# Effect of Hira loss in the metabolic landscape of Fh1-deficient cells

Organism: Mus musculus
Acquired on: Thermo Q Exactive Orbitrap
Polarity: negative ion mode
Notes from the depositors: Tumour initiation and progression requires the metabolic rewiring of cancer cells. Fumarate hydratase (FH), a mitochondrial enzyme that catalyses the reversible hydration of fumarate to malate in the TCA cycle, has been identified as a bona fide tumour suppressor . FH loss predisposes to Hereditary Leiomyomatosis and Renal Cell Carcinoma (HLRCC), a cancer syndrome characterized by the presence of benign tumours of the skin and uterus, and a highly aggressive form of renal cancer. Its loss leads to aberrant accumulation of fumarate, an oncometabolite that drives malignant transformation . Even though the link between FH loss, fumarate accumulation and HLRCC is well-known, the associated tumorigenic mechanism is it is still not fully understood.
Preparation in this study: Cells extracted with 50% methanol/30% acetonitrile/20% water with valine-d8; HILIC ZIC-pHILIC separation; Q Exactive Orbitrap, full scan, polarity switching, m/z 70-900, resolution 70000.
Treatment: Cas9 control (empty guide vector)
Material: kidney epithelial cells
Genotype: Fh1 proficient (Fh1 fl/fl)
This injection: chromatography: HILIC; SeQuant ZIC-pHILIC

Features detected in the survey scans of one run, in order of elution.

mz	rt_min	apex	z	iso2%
450.103	9.43	1.2e5	-	-
359.956	9.45	3.0e5	1	18
283.975	9.45	2.6e5	-	-
282.977	9.45	2.6e5	1	-
172.993	9.45	1.5e5	-	-
310.103	9.45	1.2e5	-	-
176.817	9.45	1.1e5	-	-
297.057	9.45	1.1e5	-	-
167.054	9.45	1.1e5	-	-
143.557	9.45	9.9e4	-	-
76.970	9.47	3.1e5	-	-
219.165	9.47	8.5e4	-	-
444.200	9.49	1.5e5	-	-
172.001	9.49	1.4e5	-	-
154.070	9.49	1.2e5	-	-
530.189	9.49	1.0e5	-	-
294.180	9.49	8.3e4	-	-
365.151	9.51	2.3e5	1	-
252.885	9.51	1.6e5	-	-
312.973	9.51	9.8e4	-	-
254.883	9.53	1.7e5	-	-
92.022	9.53	1.2e5	-	-
328.028	9.55	1.0e6	1	-
292.017	9.55	4.5e5	-	-
194.906	9.55	3.1e5	-	-
154.948	9.55	3.1e5	-	-
78.919	9.55	2.3e5	-	-
125.900	9.55	2.3e5	-	-
116.929	9.55	1.8e5	-	-
377.143	9.55	1.7e5	-	-
268.740	9.55	1.6e5	-	-
343.065	9.55	1.3e5	-	-
406.006	9.55	1.3e5	-	-
210.932	9.55	1.1e5	-	-
331.114	9.55	8.5e4	-	-
260.998	9.55	8.5e4	-	-
232.925	9.57	2.9e5	-	-
208.935	9.57	2.9e5	-	-
235.954	9.57	2.2e5	-	-
217.049	9.57	2.1e5	-	-
